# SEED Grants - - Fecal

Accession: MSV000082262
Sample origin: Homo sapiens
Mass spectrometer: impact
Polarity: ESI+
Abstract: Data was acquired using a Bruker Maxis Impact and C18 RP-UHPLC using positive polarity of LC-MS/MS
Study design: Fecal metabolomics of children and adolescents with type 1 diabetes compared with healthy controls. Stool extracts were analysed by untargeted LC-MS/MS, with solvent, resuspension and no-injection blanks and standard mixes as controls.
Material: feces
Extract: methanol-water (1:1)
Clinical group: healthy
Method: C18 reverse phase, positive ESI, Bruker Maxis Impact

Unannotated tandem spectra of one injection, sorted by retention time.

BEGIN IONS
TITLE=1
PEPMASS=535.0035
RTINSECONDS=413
89.0621 71
121.0671 64
133.0884 100
177.1158 58
247.2105 62
407.2119 58
451.2390 70
495.2664 45
532.3762 48
533.3600 36
END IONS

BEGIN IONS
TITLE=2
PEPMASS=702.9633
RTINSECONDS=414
89.0629 53
121.0684 23
133.0900 100
144.0815 27
166.0956 28
177.1176 50
247.2127 70
291.2402 52
407.2151 24
451.2421 29
END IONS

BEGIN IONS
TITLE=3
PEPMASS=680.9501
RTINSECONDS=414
89.0630 50
121.0685 25
133.0902 100
144.0815 30
166.0953 25
177.1174 56
247.2126 72
291.2404 52
407.2158 28
451.2424 31
END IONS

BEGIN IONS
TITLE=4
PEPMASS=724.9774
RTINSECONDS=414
89.0630 51
121.0688 22
133.0900 100
144.0815 34
166.0956 25
177.1176 61
247.2129 70
291.2405 62
407.2157 26
451.2421 29
END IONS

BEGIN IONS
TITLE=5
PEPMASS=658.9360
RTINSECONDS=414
89.0632 54
121.0685 28
133.0901 100
144.0815 31
166.0956 27
177.1176 55
247.2131 81
291.2399 55
407.2145 28
451.2427 36
END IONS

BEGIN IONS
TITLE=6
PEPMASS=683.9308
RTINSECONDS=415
89.0629 7
133.0899 13
144.0818 7
177.1175 7
247.2124 10
291.2402 7
451.2434 6
680.4202 7
680.9230 7
683.9302 100
END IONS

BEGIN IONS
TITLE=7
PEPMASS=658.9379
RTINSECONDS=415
89.0633 63
121.0688 32
133.0904 100
144.0818 29
166.0963 27
177.1182 55
247.2133 71
291.2412 53
407.2173 29
451.2428 33
END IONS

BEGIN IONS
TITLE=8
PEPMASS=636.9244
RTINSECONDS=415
89.0632 62
121.0690 35
133.0905 100
144.0825 39
177.1179 59
247.2135 81
291.2408 50
407.2161 31
451.2439 35
633.4380 41
END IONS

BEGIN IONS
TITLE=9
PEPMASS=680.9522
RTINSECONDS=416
89.0632 57
121.0689 29
133.0905 100
144.0815 37
166.0960 30
177.1180 62
247.2134 70
291.2414 56
407.2151 24
451.2438 31
END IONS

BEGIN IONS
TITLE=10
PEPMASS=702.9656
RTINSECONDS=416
89.0632 51
133.0906 100
144.0820 30
166.0961 27
177.1178 51
247.2136 70
291.2412 53
407.2173 24
451.2449 31
495.2718 21
END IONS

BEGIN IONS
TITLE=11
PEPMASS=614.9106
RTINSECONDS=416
89.0632 59
121.0689 39
133.0909 100
144.0820 35
177.1184 57
247.2137 84
291.2415 51
407.2166 34
451.2450 35
495.2704 25
END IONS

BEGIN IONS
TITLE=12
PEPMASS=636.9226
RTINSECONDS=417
89.0632 64
121.0685 41
133.0900 100
144.0819 34
177.1176 63
247.2122 82
291.2402 61
407.2153 33
451.2430 39
633.4357 41
END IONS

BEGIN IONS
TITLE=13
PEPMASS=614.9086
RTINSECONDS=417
89.0629 57
121.0685 43
133.0897 100
144.0817 37
166.0958 31
177.1176 60
247.2129 79
291.2402 54
407.2148 31
451.2431 37
END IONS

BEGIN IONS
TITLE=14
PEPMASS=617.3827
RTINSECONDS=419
89.0621 4
133.0885 6
144.0803 4
177.1155 4
247.2108 5
319.2304 5
614.3730 9
614.8750 6
615.3770 4
617.3824 100
END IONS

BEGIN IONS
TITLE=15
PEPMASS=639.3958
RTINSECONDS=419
89.0622 5
133.0890 8
144.0808 5
177.1150 5
247.2094 5
451.2380 4
636.3868 9
636.8893 6
637.3918 4
639.3958 100
END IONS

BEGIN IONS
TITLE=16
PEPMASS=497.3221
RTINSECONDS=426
89.0602 6
133.0872 7
155.0114 11
165.0916 10
241.2176 10
481.3323 5
494.3132 14
494.8151 11
495.3109 14
497.3220 100
END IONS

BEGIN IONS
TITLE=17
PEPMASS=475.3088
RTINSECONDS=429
133.0868 6
165.0921 17
472.3015 21
472.8005 14
473.3467 100
475.3093 80
END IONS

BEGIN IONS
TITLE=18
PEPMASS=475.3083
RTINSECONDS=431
89.0607 7
133.0868 6
177.1133 4
472.2991 24
472.8000 19
473.3466 96
475.3079 100
END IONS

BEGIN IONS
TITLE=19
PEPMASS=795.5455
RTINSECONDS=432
89.0609 1
133.0868 1
792.5942 1
793.5307 1
795.5460 100
END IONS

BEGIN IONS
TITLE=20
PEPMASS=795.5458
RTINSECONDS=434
133.0863 1
795.5457 100
END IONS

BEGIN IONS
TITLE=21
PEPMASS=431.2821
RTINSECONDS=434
207.0545 6
233.0705 6
251.0809 9
277.0985 5
406.2608 5
406.7606 5
428.2730 49
428.7749 46
429.3196 100
431.2800 52
END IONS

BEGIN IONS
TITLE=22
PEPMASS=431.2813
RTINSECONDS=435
89.0617 5
207.0532 6
233.0695 5
251.0817 6
277.0946 5
406.2598 5
428.2735 38
428.7748 37
429.3200 100
431.2812 49
END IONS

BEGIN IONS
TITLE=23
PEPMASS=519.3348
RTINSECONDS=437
133.0863 5
516.3248 11
516.8280 8
517.3721 100
519.3339 83
END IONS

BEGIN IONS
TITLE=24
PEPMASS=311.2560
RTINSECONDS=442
93.0705 6
105.0335 24
107.0855 7
119.0855 6
135.1183 6
147.1155 6
149.0598 44
221.0669 5
309.2898 12
311.2551 100
END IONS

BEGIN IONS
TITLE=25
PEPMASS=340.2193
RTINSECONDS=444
161.0657 11
163.0282 12
163.0753 9
207.0539 20
233.0714 20
251.0804 28
277.0962 25
318.2069 13
321.1225 9
340.2199 100
END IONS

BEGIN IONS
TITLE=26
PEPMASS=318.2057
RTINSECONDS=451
149.0599 23
163.0263 16
183.0781 15
205.0892 21
207.0539 38
227.1037 22
233.0700 32
251.0796 44
277.0949 31
318.2059 100
END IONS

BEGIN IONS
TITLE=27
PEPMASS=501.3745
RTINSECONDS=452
274.1819 1
281.1702 1
443.3339 2
459.2999 1
485.3476 1
498.3225 1
499.3594 3
501.3741 100
END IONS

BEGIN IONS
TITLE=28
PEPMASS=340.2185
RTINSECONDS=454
105.0334 42
163.0290 19
163.0763 32
181.0388 16
183.0779 16
207.0551 23
233.0690 30
251.0789 41
277.0970 29
340.2182 100
END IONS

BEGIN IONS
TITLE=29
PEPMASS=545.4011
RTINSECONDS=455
487.3615 1
503.3221 1
543.3842 3
545.4010 100
END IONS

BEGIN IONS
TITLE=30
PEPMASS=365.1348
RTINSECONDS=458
86.0969 10
163.0244 8
207.0544 12
294.2767 12
317.1799 7
321.2285 11
337.1971 9
348.3253 17
362.7346 20
365.1339 100
END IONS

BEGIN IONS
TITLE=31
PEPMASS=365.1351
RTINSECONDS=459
207.0520 7
245.0689 6
294.2791 13
317.1796 22
335.1897 21
337.2039 6
348.3217 13
349.3230 6
362.7330 7
365.1347 100
END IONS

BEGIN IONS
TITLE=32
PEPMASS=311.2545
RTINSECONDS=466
105.0323 5
149.0602 11
309.2780 100
END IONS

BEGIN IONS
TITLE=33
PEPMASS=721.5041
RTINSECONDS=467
355.2748 1
718.4700 1
719.4727 2
721.5044 100
END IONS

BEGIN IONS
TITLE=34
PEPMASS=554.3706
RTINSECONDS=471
131.0714 1
133.0857 1
279.2299 1
327.2004 1
493.3262 1
537.3458 1
551.3688 3
551.8567 2
552.3691 1
554.3709 100
END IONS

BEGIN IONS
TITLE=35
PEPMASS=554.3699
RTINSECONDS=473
117.0906 1
133.0859 2
175.1325 1
177.1135 1
389.2552 1
447.2906 1
551.3751 2
551.8664 2
552.3669 2
554.3700 100
END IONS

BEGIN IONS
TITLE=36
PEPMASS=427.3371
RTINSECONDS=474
81.0706 3
109.1026 4
133.1024 3
135.1178 2
151.0744 3
155.1066 4
173.0948 2
381.3153 3
425.3037 20
427.3370 100
END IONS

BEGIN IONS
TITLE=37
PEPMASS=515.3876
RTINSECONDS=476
121.1024 2
135.1147 1
147.1126 1
223.1688 1
331.2123 1
363.1728 1
473.3110 1
512.3501 4
513.3526 16
515.3876 100
END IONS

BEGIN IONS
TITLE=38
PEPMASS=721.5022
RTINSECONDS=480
133.0851 1
308.2922 1
311.2946 1
337.0990 1
718.4236 1
718.4524 1
718.4998 1
719.1298 1
719.4572 3
721.5043 100
END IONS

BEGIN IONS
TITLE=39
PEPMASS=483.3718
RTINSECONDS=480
480.2505 4
480.3188 15
480.3550 25
481.2872 20
481.3603 95
483.3740 100
END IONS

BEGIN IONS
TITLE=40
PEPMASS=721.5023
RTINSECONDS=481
308.2958 3
311.2938 4
337.1056 4
337.2082 2
365.1366 4
718.4515 4
718.5325 2
719.4614 8
719.9243 3
721.5015 100
END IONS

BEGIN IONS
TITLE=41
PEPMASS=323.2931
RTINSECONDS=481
81.0704 3
95.0836 7
267.2261 17
281.2423 4
293.2466 5
323.2932 100
END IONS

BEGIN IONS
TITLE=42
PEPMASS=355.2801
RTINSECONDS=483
109.1015 12
121.1000 9
130.9987 6
135.1176 10
149.1315 5
179.0013 6
247.2381 8
337.1978 8
353.2544 7
355.2795 100
END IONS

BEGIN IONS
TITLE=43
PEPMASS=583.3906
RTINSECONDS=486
117.0914 1
133.0848 1
175.1312 1
233.1723 1
447.2882 1
580.3541 1
580.3934 2
580.8857 1
581.3813 2
583.3903 100
END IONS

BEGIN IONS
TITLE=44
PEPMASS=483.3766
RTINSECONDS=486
451.3536 5
453.3677 6
480.3412 3
481.2573 4
481.3624 65
483.3768 100
END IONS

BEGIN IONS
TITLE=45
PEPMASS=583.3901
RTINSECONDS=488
389.2501 1
447.2944 1
559.0180 1
563.3736 1
580.3510 1
580.3778 1
580.8498 1
581.2858 1
581.3758 2
583.3900 100
END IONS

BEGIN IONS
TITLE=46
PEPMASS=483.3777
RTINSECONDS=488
451.3544 2
453.3695 5
454.3706 2
465.3623 1
480.3385 2
481.2962 7
481.3615 27
483.3775 100
END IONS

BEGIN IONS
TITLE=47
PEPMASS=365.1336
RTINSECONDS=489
90.9776 4
105.0328 4
243.0969 4
319.1933 4
324.3241 4
337.2000 5
365.1350 100
END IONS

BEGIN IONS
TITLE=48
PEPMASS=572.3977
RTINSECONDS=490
117.0893 11
139.1108 14
175.1340 14
261.1132 10
279.2292 21
337.1043 27
505.3293 11
569.3079 12
569.3965 100
570.4031 42
END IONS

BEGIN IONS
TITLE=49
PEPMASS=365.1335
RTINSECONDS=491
243.0961 4
300.8822 5
337.2068 4
365.1334 100
END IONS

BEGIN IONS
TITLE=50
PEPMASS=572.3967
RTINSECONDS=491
109.1003 12
159.1165 7
261.1076 8
277.2136 10
279.2301 12
337.1005 16
461.3565 12
505.3334 9
569.3955 100
570.4040 39
END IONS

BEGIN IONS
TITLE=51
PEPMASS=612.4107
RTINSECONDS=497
117.0890 2
269.1335 1
315.0955 1
336.2267 1
609.3035 2
609.3356 2
609.4039 5
609.9070 1
610.4075 2
612.4092 100
END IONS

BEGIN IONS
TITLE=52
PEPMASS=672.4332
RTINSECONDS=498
89.0584 2
133.0853 3
144.0753 3
283.2586 8
284.2633 2
668.8949 3
669.4232 7
670.4603 6
670.9286 4
672.4295 100
END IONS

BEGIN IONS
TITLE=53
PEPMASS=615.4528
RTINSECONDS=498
612.4094 100
612.9108 65
613.4141 44
613.8989 10
615.4518 20
END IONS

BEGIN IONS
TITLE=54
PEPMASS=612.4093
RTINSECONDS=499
103.0371 1
117.0906 1
317.1717 1
597.4420 1
609.3287 1
609.4055 3
609.9043 1
610.3370 1
610.4064 2
612.4094 100
END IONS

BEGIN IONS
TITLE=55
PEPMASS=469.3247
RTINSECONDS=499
187.0352 100
188.0380 13
467.3356 5
469.3222 22
END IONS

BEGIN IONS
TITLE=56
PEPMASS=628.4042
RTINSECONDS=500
133.0850 4
177.1107 2
283.2623 5
613.4003 2
624.8732 4
625.0341 2
625.3986 4
625.8853 3
626.4017 3
628.4043 100
END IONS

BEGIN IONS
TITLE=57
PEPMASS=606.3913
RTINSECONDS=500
117.0912 2
133.0852 3
144.0752 2
166.0897 2
365.1353 4
602.8616 2
603.3766 5
603.4379 19
604.4432 8
606.3905 100
END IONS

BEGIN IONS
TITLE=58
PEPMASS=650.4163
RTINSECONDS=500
177.1120 3
337.1024 76
338.1056 11
612.9103 7
646.8915 3
647.4632 24
648.4200 19
648.4642 13
650.4174 100
END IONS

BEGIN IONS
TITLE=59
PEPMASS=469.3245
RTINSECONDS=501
187.0357 100
188.0376 6
467.3129 6
469.3243 24
END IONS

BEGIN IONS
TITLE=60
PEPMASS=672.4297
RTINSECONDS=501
133.0854 5
283.2597 20
284.2650 4
668.8794 4
669.3947 5
669.4517 11
670.4230 8
670.4611 10
670.9258 4
672.4313 100
END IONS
